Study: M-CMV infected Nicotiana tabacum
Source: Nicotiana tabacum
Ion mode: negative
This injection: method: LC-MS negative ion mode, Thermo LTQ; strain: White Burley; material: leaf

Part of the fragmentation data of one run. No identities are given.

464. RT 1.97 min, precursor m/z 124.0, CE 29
61.6/1.00
78.7/0.09
79.7/0.72
91.9/0.05
92.8/0.03
103.7/0.05
104.8/0.13
123.8/0.28

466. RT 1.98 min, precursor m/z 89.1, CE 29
74.8/0.01
88.8/1.00

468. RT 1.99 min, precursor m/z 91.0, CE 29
89.9/0.12
90.8/1.00

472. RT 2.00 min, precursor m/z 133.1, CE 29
114.8/0.01
132.8/1.00

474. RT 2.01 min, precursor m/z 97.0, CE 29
52.7/0.03
96.8/1.00

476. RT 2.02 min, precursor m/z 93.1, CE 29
58.9/0.01
59.9/0.01
92.8/1.00

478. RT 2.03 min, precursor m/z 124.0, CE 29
59.8/0.04
61.7/1.00
79.6/0.89
91.8/0.06
103.7/0.03
104.8/0.16
105.8/0.06
123.9/0.32

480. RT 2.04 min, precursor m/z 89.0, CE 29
76.0/0.01
76.9/0.01
88.7/1.00

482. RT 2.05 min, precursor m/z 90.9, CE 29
73.0/0.01
90.7/1.00

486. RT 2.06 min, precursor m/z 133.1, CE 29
74.9/0.01
86.9/0.01
114.7/0.02
118.9/0.01
132.8/1.00

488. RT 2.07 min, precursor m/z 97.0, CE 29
52.7/0.03
96.8/1.00

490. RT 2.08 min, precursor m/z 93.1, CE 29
74.0/0.01
92.7/1.00

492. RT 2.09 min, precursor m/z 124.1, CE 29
61.7/1.00
78.7/0.05
79.6/0.78
91.8/0.07
96.8/0.02
103.8/0.10
104.8/0.19
106.0/0.04
123.8/0.31

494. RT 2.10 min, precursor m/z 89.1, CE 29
74.8/0.01
88.8/1.00

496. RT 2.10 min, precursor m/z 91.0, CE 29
59.0/0.01
71.9/0.01
76.9/0.01
90.7/1.00

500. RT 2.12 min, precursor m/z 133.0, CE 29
113.9/0.01
114.9/0.02
132.9/1.00

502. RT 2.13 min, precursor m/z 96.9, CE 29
52.7/0.03
96.7/1.00

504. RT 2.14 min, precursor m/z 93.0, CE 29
60.9/0.01
73.9/0.01
92.8/1.00

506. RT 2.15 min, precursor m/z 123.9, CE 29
61.6/1.00
79.6/0.74
90.7/0.04
91.7/0.04
92.7/0.03
104.5/0.21
105.8/0.04
123.8/0.31

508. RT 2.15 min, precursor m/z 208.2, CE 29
118.9/0.04
119.9/0.20
121.1/0.10
144.9/0.04
146.0/0.08
164.0/1.00
165.0/0.07
189.0/0.03
189.9/0.07
208.1/0.03

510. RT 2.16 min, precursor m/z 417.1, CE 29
208.0/1.00

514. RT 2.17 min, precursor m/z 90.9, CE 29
88.9/0.01
90.7/1.00

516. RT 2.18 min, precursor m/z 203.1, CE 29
115.9/0.26
142.0/0.10
158.9/1.00
160.0/0.04
172.9/0.02
185.7/0.11
203.0/0.03

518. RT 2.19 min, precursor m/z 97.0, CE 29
52.7/0.04
96.7/1.00

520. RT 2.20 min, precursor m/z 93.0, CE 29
72.9/0.01
75.0/0.01
92.8/1.00

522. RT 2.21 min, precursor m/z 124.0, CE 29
61.7/1.00
79.2/0.29
79.8/0.63
91.9/0.06
92.8/0.04
103.7/0.09
104.8/0.13
105.8/0.02
123.8/0.29

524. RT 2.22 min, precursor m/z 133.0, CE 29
114.0/0.01
114.9/0.02
133.0/1.00

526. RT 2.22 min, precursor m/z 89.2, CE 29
87.8/0.07
88.7/1.00

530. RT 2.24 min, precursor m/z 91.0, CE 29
89.9/0.13
90.9/1.00

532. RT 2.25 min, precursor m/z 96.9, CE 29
52.8/0.02
78.9/0.01
96.7/1.00

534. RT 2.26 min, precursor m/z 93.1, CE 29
60.9/0.01
72.9/0.01
92.8/1.00

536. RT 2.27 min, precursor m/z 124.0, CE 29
61.6/1.00
79.6/0.78
92.0/0.05
92.9/0.03
103.9/0.09
105.0/0.17
105.9/0.02
123.9/0.40

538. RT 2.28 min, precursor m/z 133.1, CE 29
88.9/0.01
100.9/0.01
114.7/0.03
132.9/1.00

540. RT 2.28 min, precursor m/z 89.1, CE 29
76.0/0.01
88.8/1.00

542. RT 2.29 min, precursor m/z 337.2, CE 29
163.0/0.07
172.9/1.00
174.0/0.04
219.0/0.03

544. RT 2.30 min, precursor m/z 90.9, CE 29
60.9/0.01
71.9/0.01
72.9/0.01
74.9/0.01
75.9/0.01
77.0/0.01
90.8/1.00

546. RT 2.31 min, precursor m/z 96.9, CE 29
52.8/0.04
96.8/1.00

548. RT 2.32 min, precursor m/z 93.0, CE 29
60.1/0.01
73.9/0.01
92.7/1.00

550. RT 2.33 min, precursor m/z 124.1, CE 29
60.7/0.03
61.7/1.00
79.5/0.97
91.8/0.07
103.8/0.06
104.8/0.22
105.9/0.02
123.7/0.35

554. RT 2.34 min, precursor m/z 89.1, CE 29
75.9/0.01
88.8/1.00

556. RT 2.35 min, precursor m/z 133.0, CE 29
114.7/0.03
132.9/1.00

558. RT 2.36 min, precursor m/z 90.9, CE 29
60.0/0.01
73.1/0.01
90.7/1.00

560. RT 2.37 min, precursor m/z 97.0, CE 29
52.7/0.03
96.7/1.00

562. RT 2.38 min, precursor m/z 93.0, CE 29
72.9/0.01
73.9/0.01
92.7/1.00

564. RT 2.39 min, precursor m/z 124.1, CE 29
59.7/0.03
61.8/1.00
79.1/0.22
79.8/0.56
91.8/0.06
92.9/0.06
103.8/0.08
104.9/0.27
105.8/0.05
123.9/0.39

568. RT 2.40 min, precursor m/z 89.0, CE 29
77.0/0.01
88.7/1.00

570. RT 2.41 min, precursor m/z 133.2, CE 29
87.9/0.01
88.8/0.01
114.8/0.02
132.9/1.00

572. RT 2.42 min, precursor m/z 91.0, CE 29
89.0/0.01
90.9/1.00

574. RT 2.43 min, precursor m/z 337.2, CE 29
162.9/0.08
173.0/0.10
190.9/1.00
192.0/0.03

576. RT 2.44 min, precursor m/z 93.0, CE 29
60.0/0.01
71.9/0.01
72.9/0.01
92.7/1.00

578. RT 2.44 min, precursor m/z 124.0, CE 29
59.9/0.05
61.7/1.00
79.6/0.83
91.8/0.05
92.7/0.04
103.9/0.09
104.9/0.19
105.7/0.05
123.9/0.36

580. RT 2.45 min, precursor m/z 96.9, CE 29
52.7/0.03
96.7/1.00

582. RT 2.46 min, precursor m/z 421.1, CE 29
277.1/1.00
319.1/0.02

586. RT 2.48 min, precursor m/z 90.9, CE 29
89.0/0.01
90.9/1.00

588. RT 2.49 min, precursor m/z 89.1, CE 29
58.9/0.01
70.9/0.01
88.8/1.00

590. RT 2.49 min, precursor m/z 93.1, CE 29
75.1/0.01
92.8/1.00

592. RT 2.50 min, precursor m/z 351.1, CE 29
112.7/0.10
174.9/0.06
231.0/0.10
241.0/0.02
242.9/0.03
248.9/1.00
250.0/0.08
267.0/0.04
333.1/0.22
334.1/0.04

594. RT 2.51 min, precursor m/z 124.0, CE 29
59.8/0.05
61.1/0.10
61.7/1.00
79.6/0.92
91.8/0.03
103.8/0.09
104.8/0.15
124.0/0.54

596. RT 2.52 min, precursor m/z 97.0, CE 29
52.8/0.02
96.7/1.00

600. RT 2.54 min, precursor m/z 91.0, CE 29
89.9/0.09
90.9/1.00

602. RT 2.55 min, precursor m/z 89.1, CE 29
87.7/0.16
88.8/1.00

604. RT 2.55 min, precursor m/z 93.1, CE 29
59.9/0.01
72.9/0.01
92.8/1.00

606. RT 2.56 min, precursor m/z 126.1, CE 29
125.1/0.15
126.0/1.00

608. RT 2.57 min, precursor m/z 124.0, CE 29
61.8/1.00
78.8/0.08
79.6/0.68
91.9/0.11
92.9/0.03
103.9/0.07
104.9/0.25
106.0/0.03
124.0/0.83

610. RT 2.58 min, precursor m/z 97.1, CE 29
52.7/1.00

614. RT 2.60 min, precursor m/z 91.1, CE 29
88.9/0.01
90.8/1.00

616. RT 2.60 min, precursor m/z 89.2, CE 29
88.7/1.00

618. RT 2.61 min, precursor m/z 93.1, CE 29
91.9/0.04
92.8/1.00

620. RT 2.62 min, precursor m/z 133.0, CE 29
88.9/0.01
114.9/0.03
132.9/1.00

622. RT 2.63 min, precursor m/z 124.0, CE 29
60.7/0.02
61.7/1.00
79.6/0.74
91.8/0.07
92.9/0.03
103.8/0.06
104.7/0.18
105.7/0.02
123.9/0.33

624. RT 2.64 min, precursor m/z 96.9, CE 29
52.7/0.04
96.8/1.00

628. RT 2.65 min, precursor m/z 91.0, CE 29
89.9/0.09
90.9/1.00

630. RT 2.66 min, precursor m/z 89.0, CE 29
87.7/0.15
88.7/1.00

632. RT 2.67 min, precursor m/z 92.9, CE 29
58.9/0.01
61.0/0.01
71.9/0.01
73.9/0.01
89.9/0.01
92.7/1.00

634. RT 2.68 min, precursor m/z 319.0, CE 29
122.9/0.02
137.9/1.00
139.9/0.02
181.9/0.37
183.0/0.09
183.9/0.71
257.0/0.05
275.1/0.09
301.0/0.07

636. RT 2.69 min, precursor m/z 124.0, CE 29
61.8/1.00
79.1/0.19
79.8/0.70
90.8/0.02
91.7/0.04
92.9/0.04
104.0/0.06
104.8/0.24
105.9/0.03
123.8/0.40

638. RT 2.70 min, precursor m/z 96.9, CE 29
52.8/0.03
96.7/1.00

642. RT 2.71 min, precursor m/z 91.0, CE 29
89.9/0.12
90.8/1.00

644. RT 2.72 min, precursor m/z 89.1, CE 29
87.9/0.17
88.8/1.00

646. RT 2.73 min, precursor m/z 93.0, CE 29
60.0/0.01
92.8/1.00

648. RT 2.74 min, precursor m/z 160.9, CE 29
72.8/0.14
88.9/0.10
96.8/0.13
100.9/0.19
112.7/0.10
116.8/1.00
130.9/0.31
132.9/0.31
142.9/0.09
161.0/0.15

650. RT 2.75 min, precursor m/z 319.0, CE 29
122.9/0.03
137.8/1.00
139.9/0.02
181.8/0.35
182.9/0.09
183.9/0.74
185.1/0.04
257.1/0.07
275.1/0.11
301.0/0.08

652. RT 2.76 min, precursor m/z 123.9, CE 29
59.8/0.02
61.7/1.00
78.9/0.14
79.7/0.85
91.8/0.05
103.9/0.10
104.9/0.20
105.8/0.02
123.7/0.56

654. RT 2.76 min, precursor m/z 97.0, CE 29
52.6/0.03
96.7/1.00

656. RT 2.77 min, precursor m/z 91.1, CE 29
88.9/0.01
90.9/1.00

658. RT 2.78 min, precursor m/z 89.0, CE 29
87.8/0.15
88.7/1.00

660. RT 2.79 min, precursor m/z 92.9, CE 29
73.1/0.01
73.9/0.01
92.7/1.00

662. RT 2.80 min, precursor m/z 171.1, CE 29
124.0/0.01
124.9/0.03
126.0/0.01
127.0/0.10
127.9/0.02
140.9/0.01
151.9/0.02
152.9/0.14
153.9/0.09
171.0/1.00

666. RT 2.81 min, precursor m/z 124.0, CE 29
59.7/0.04
61.7/1.00
79.7/0.79
91.8/0.06
92.8/0.03
103.8/0.06
104.8/0.23
105.8/0.03
123.9/0.54

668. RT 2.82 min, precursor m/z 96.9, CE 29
52.6/0.04
96.6/1.00

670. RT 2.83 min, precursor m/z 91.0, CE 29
71.9/0.01
72.9/0.01
76.9/0.01
90.7/1.00

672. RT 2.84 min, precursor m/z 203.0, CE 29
157.0/0.03
171.0/1.00

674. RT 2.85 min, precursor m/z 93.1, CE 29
59.9/0.01
60.9/0.01
71.1/0.01
92.8/1.00

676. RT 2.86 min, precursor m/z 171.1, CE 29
123.9/0.01
125.0/0.04
126.1/0.01
127.1/0.07
128.0/0.01
151.9/0.02
153.0/0.19
153.9/0.14
157.0/0.01
171.0/1.00

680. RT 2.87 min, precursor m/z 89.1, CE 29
59.0/0.01
88.7/1.00

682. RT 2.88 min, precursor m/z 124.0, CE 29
59.8/0.04
61.7/1.00
79.1/0.18
79.8/0.65
91.9/0.06
92.9/0.04
103.8/0.05
104.9/0.15
105.8/0.02
123.9/0.40

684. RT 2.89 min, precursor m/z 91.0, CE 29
89.8/0.09
90.8/1.00

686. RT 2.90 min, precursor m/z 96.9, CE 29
52.7/0.02
96.8/1.00

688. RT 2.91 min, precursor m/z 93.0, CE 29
71.9/0.01
73.0/0.01
73.9/0.01
92.8/1.00

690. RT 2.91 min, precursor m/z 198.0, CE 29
180.8/1.00
198.0/0.03

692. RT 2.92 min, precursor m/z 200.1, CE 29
71.8/0.03
181.3/0.05
181.9/0.26
182.8/1.00
183.9/0.05
199.9/0.03

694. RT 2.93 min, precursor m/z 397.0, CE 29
197.9/1.00

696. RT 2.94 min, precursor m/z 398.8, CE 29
197.9/1.00
198.8/0.78
199.9/0.25

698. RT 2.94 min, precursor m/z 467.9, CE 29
181.0/0.10
198.0/1.00

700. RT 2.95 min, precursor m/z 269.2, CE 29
100.7/0.09
112.9/0.07
142.9/0.04
158.9/0.05
160.8/1.00
226.0/0.03

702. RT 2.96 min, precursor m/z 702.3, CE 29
487.2/0.30
519.2/0.43
520.3/0.09
626.4/0.78
627.4/0.22
658.4/0.07
670.3/1.00
671.4/0.30
684.3/0.34
685.3/0.12

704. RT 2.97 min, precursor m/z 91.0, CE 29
70.9/0.01
90.8/1.00

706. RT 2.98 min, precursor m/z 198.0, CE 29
180.9/1.00
182.0/0.08

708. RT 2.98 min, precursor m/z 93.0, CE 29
71.9/0.01
92.8/1.00

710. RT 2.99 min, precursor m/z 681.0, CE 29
357.2/0.09
519.1/1.00

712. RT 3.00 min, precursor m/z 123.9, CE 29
59.6/0.05
61.8/1.00
78.8/0.05
79.7/0.71
91.8/0.05
103.9/0.13
104.9/0.26
105.9/0.06
123.9/0.56

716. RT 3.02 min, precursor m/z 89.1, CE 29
58.0/0.01
88.8/1.00

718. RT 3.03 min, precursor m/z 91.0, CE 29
59.9/0.01
71.0/0.01
72.0/0.01
90.8/1.00

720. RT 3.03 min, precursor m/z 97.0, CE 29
52.8/0.02
96.7/1.00

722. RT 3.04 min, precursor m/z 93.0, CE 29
91.9/0.03
92.8/1.00

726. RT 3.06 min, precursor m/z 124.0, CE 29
59.8/0.05
61.6/0.96
79.5/1.00
90.7/0.04
91.8/0.07
92.8/0.04
103.8/0.11
104.8/0.25
105.8/0.05
123.9/0.44

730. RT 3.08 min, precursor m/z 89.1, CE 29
74.9/0.01
75.9/0.01
88.8/1.00

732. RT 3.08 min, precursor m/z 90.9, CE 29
60.0/0.01
62.0/0.01
90.8/1.00
